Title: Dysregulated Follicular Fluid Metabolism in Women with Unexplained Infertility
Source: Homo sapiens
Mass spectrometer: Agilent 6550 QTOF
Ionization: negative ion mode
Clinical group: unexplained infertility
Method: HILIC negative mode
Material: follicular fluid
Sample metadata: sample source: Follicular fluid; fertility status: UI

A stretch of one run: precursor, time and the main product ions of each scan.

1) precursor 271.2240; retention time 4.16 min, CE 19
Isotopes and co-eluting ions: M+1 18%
S > 20 %: 225.2189, 226.2209, 271.2226
M 5–20 %: 167.9953, 222.1920, 223.2033, 225.1829, 232.0180, 233.0152
W ≤ 5 %: 197.1868, 200.0607, 254.0218

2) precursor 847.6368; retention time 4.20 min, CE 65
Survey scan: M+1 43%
S > 20 %: 168.0403
M 5–20 %: 169.0433

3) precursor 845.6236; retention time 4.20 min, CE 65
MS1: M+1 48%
S > 20 %: 168.0403

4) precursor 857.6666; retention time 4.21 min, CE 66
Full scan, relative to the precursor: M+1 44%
S > 20 %: 168.0403

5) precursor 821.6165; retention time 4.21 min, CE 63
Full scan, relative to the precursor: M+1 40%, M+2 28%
S > 20 %: 168.0404
M 5–20 %: 169.0443

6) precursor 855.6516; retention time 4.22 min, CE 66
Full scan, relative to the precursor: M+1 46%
S > 20 %: 168.0401

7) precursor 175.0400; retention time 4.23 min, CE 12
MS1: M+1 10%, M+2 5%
S > 20 %: 175.0411
M 5–20 %: 102.9828, 103.0034, 130.9653, 132.0513
W ≤ 5 %: 101.0042, 103.0175, 103.9136, 105.9825, 106.8841, 117.0003, 119.0159, 132.9797, 133.1580, 134.9739, 135.0779, 160.0268, 162.0280

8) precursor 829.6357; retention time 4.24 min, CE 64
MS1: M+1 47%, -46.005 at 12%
S > 20 %: 168.0400
W ≤ 5 %: 169.0434

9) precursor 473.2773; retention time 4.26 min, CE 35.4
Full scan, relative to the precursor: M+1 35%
S > 20 %: 473.2758
M 5–20 %: 205.1554, 206.1593, 457.2437
W ≤ 5 %: 113.0953, 129.0635, 159.0975, 160.1807, 175.0304, 221.1853, 266.0068, 266.9843, 267.1149, 278.9851, 287.9831, 305.2090, 307.9792, 313.0148, 328.9919, 383.1504, 385.0202, 385.9706

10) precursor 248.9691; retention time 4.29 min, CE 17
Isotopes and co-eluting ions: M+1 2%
S > 20 %: 248.9696
W ≤ 5 %: 112.0459, 185.9948, 208.9783, 222.0266

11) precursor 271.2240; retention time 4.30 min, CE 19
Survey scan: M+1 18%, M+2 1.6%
S > 20 %: 225.2189, 226.2207, 271.2230

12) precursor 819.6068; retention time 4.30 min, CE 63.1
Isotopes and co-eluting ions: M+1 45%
S > 20 %: 168.0403
M 5–20 %: 279.2294

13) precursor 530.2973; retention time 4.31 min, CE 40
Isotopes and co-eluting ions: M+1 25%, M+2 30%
S > 20 %: 255.2286
M 5–20 %: 152.9924, 224.0654, 256.2325

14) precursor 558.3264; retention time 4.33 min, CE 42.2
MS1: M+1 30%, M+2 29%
S > 20 %: 283.2601
M 5–20 %: 224.0666, 281.2428, 284.2635

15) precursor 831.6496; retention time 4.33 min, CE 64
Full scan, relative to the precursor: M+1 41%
S > 20 %: 168.0400
M 5–20 %: 169.0439

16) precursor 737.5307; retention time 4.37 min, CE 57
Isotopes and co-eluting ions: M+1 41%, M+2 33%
S > 20 %: 168.0405

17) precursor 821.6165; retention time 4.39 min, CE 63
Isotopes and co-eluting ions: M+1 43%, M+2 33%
S > 20 %: 168.0401
W ≤ 5 %: 169.0419

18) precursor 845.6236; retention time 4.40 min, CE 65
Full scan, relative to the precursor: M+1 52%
S > 20 %: 168.0403

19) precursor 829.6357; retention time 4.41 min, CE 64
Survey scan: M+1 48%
S > 20 %: 168.0401
M 5–20 %: 169.0438
W ≤ 5 %: 283.2610

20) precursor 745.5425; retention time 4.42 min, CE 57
S > 20 %: 168.0403
W ≤ 5 %: 169.0432

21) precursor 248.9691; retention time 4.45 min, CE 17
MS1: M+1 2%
S > 20 %: 248.9680
W ≤ 5 %: 110.9906, 165.9916

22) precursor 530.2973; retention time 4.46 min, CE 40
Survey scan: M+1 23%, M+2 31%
S > 20 %: 255.2291, 256.2325
M 5–20 %: 224.0679
W ≤ 5 %: 152.9932

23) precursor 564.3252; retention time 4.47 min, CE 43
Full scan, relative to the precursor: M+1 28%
S > 20 %: 224.0658, 279.2286, 281.2431, 283.2601
M 5–20 %: 152.9924, 168.0403, 280.2323, 282.2503
W ≤ 5 %: 279.1718, 281.2011

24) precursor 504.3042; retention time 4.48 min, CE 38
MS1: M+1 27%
S > 20 %: 224.0655, 279.2276, 280.2325, 281.2443, 283.2598
M 5–20 %: 152.9920, 168.0401, 227.2001, 282.2459
W ≤ 5 %: 242.0776

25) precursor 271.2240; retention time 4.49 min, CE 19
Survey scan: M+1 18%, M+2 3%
S > 20 %: 112.0490, 120.0531, 154.8711, 164.9940, 178.9917, 223.2014, 225.2185, 226.2244, 271.2231
M 5–20 %: 137.0109, 142.9882, 160.0265, 162.9913, 184.9717, 200.0456, 204.9859, 212.0246, 214.9908, 225.1714, 239.0365, 251.9875, 254.9983

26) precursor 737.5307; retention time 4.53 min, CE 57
S > 20 %: 168.0402
M 5–20 %: 140.0096, 279.2294, 281.2449
W ≤ 5 %: 255.2292

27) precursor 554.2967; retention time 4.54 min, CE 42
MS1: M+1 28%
S > 20 %: 224.0659, 279.2292, 281.2450, 282.2482, 283.2606
M 5–20 %: 152.9942, 168.0399, 269.2426, 280.2327
W ≤ 5 %: 242.0765

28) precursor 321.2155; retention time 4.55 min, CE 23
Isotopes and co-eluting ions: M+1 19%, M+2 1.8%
S > 20 %: 197.0042, 209.0881, 321.2150
M 5–20 %: 104.9916, 115.0363, 160.0084, 162.9939, 164.0644, 166.0589, 166.9852, 183.0128, 192.9442, 193.0564, 203.0114, 207.9866, 210.0940, 231.9886, 235.9989, 253.9979, 257.0042
W ≤ 5 %: 302.9693, 307.1959

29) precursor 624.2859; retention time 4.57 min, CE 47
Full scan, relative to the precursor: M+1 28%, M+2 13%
S > 20 %: 128.9573, 255.2285
M 5–20 %: 102.9547, 104.9541, 108.8984, 118.9881, 128.0063, 129.0549, 131.0091, 152.9919, 154.9882, 166.0098, 168.0401, 224.0662, 243.1195, 253.9765, 256.2314, 257.2384, 286.9950, 346.9879, 353.9727, 408.9862

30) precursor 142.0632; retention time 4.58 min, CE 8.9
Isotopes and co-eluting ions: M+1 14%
S > 20 %: 142.0625
M 5–20 %: 116.0473
W ≤ 5 %: 100.0110, 140.0509

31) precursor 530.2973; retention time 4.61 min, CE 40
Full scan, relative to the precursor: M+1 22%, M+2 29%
S > 20 %: 255.2295
M 5–20 %: 152.9914, 224.0658, 256.2327

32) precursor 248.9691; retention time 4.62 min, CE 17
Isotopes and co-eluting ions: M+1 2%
S > 20 %: 248.9687
W ≤ 5 %: 201.9884, 202.9913, 205.1603, 209.0211, 210.9765, 217.9805

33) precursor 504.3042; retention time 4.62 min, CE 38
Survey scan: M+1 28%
S > 20 %: 224.0666, 279.2290, 280.2320, 281.2449, 282.2463, 283.2604
M 5–20 %: 152.9907, 168.0404, 242.0746

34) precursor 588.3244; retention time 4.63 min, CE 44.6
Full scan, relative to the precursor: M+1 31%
S > 20 %: 224.0656, 303.2285, 305.2450
M 5–20 %: 118.9908, 122.9856, 152.9899, 168.0383, 169.0436, 186.9982, 209.1428, 211.1281, 254.9803, 275.0089, 281.2406, 295.2246, 304.2349, 306.2420, 307.2554, 318.9662, 356.9718, 478.9884
W ≤ 5 %: 242.0762

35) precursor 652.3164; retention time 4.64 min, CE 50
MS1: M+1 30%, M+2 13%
S > 20 %: 128.0057, 128.9571, 283.2597, 284.2636
M 5–20 %: 108.8986, 111.0789, 117.0053, 201.9808, 207.0959, 212.9740, 213.9811, 224.0651, 255.2316, 267.0925, 277.1785, 281.2450, 285.2708, 288.9827, 370.9877, 524.9645, 597.2750, 599.9769

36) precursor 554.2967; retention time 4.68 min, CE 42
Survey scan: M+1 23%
S > 20 %: 279.2291, 280.2319, 281.2446, 283.2597
M 5–20 %: 168.0393, 224.0662, 269.2477, 282.2458
W ≤ 5 %: 152.9944

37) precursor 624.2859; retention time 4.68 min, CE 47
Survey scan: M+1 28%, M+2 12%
S > 20 %: 128.9569, 129.0528, 255.2288, 256.2322
M 5–20 %: 224.0637, 288.9887, 388.9806
W ≤ 5 %: 108.8984, 128.0055, 130.0544, 131.9555, 152.9944, 204.9858, 255.1927

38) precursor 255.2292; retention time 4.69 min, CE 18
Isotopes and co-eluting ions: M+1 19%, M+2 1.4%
S > 20 %: 255.2300
M 5–20 %: 175.0395, 201.8290
W ≤ 5 %: 150.9979, 179.1379, 183.9962, 186.9940, 187.0223, 209.0048, 211.1281, 211.1999, 212.0956, 212.9575, 213.0185, 213.0449, 237.2257, 241.1033, 246.7694

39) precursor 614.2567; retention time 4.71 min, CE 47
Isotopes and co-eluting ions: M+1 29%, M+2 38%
S > 20 %: 118.9278, 255.2293
M 5–20 %: 108.8988, 108.9878, 120.9249, 168.0400, 224.0669, 242.0768, 256.2308
W ≤ 5 %: 152.9931

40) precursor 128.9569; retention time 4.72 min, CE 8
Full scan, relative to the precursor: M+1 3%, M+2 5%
S > 20 %: 128.9923, 129.0369, 129.0523

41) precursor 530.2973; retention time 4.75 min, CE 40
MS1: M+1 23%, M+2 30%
S > 20 %: 255.2298
M 5–20 %: 224.0660, 256.2333
W ≤ 5 %: 168.0406

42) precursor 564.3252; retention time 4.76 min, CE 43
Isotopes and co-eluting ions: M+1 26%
S > 20 %: 279.2288, 281.2448, 283.2597
M 5–20 %: 152.9932, 168.0389, 224.0662, 242.0765, 280.2334, 282.2475

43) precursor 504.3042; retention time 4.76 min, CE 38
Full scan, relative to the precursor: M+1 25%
S > 20 %: 227.1969, 279.2292, 281.2434, 283.2594
M 5–20 %: 152.9908, 168.0426, 224.0667, 228.2014, 242.0717, 280.2304

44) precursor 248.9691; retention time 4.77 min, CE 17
S > 20 %: 248.9688
W ≤ 5 %: 132.9858, 189.0129, 194.0875, 201.0120, 206.0840, 221.0315, 222.9903

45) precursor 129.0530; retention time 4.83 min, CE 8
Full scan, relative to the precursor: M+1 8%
S > 20 %: 129.0518
M 5–20 %: 128.9868

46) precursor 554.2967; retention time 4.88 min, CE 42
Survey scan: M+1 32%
S > 20 %: 224.0658, 279.2290, 281.2447, 283.2614
M 5–20 %: 152.9933, 242.0758, 269.2432, 271.2235, 280.2307, 282.2456
W ≤ 5 %: 168.0403, 270.2478, 348.9910

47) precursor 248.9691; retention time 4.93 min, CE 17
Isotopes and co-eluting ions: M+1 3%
S > 20 %: 248.9687
W ≤ 5 %: 110.0193, 175.0719, 189.9812

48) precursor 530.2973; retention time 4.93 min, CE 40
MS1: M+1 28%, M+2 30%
S > 20 %: 255.2293
M 5–20 %: 224.0680, 256.2317

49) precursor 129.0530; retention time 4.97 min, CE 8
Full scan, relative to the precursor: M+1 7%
S > 20 %: 104.9780, 129.0507

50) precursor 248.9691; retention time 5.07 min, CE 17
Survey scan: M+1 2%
S > 20 %: 248.9691
W ≤ 5 %: 106.9317, 118.0283, 125.8710, 127.0029, 152.0115, 161.0354, 182.9870, 189.9859, 191.0065, 201.9806, 206.9998, 207.1003

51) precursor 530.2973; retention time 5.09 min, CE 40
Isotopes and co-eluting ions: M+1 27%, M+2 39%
S > 20 %: 255.2294, 256.2337
M 5–20 %: 224.0663

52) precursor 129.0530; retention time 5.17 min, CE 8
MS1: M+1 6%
S > 20 %: 124.3991

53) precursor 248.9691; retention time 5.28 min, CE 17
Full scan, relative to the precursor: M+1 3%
S > 20 %: 248.9687
M 5–20 %: 121.8769, 210.9964, 231.9780
W ≤ 5 %: 123.0435, 139.0291, 164.0375, 177.0168, 178.9870, 179.0145, 180.9904, 205.0107, 208.0933, 218.1060, 223.0133

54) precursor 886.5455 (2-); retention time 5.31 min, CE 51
S > 20 %: 152.9931, 222.9971, 241.0083, 283.2606, 284.2654, 303.2288, 304.2322, 305.2441
M 5–20 %: 183.8078, 240.9749, 242.0090, 259.0197, 281.2462, 285.2656, 297.0322, 306.2491, 315.0448, 419.2508, 420.2539, 581.3053, 582.3065, 886.5449

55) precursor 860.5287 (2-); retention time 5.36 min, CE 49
S > 20 %: 152.9930, 241.0083, 279.2289, 281.2444, 283.2604
M 5–20 %: 222.9969, 242.0098, 259.0189, 280.2336, 282.2471, 284.2630, 297.0350, 419.2512, 581.3028, 862.5433
W ≤ 5 %: 153.9975, 863.5527

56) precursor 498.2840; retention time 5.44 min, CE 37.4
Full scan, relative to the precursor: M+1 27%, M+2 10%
S > 20 %: 498.2831
W ≤ 5 %: 108.0319, 116.0075, 117.0353, 125.0928, 141.1248, 165.9833, 178.9589, 193.0071, 195.1732, 236.9954, 242.0607, 245.0296, 270.9822, 271.0169, 272.9404, 334.9474, 343.0248, 354.9933, 416.9795, 418.2032, 443.0784

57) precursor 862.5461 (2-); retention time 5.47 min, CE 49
S > 20 %: 152.9930, 241.0084, 279.2289, 280.2324, 281.2443, 283.2610, 284.2636
M 5–20 %: 222.9979, 242.0122, 282.2477, 297.0347, 419.2520, 420.2538, 581.3035, 582.3062, 862.5443, 864.5580
W ≤ 5 %: 243.0118, 259.0190, 315.0425

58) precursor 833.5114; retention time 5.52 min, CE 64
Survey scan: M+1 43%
S > 20 %: 152.9935, 241.0079, 255.2277, 279.2285, 281.2444
M 5–20 %: 134.9818, 168.0395, 222.9971, 253.2181, 256.2334, 259.0162, 280.2355, 281.2036, 283.2547, 401.0205
W ≤ 5 %: 242.0107, 257.2325, 279.1659, 279.1897, 282.2462, 480.9843

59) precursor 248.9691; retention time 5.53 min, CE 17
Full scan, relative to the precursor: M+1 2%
S > 20 %: 248.9689
W ≤ 5 %: 108.0862, 112.9841, 119.8377, 139.0396, 145.9891, 180.9859, 194.0534, 228.9339

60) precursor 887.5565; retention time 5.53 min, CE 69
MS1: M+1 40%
S > 20 %: 152.9938, 241.0070, 283.2583, 284.2671, 305.2428
M 5–20 %: 112.0020, 113.9856, 150.0136, 199.0324, 222.9943, 226.9884, 229.0059, 279.2287, 285.2655, 306.2524, 309.2560, 319.9899, 373.0024, 426.4934, 502.0024, 576.8749, 777.0542

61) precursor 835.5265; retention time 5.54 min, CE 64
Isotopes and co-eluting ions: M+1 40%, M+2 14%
S > 20 %: 255.2301, 256.2348, 281.2436, 283.2602
M 5–20 %: 112.9843, 118.8857, 118.9928, 121.0127, 152.9938, 178.9917, 222.9986, 232.0635, 241.0062, 242.0116, 253.2121, 259.0177, 279.2287, 280.2303, 281.1581, 392.9991, 481.4651, 556.9975

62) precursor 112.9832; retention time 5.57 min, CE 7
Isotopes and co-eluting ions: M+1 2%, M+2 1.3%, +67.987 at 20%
S > 20 %: 112.9848

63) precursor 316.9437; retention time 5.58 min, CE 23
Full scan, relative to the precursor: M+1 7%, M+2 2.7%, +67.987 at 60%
S > 20 %: 112.9834
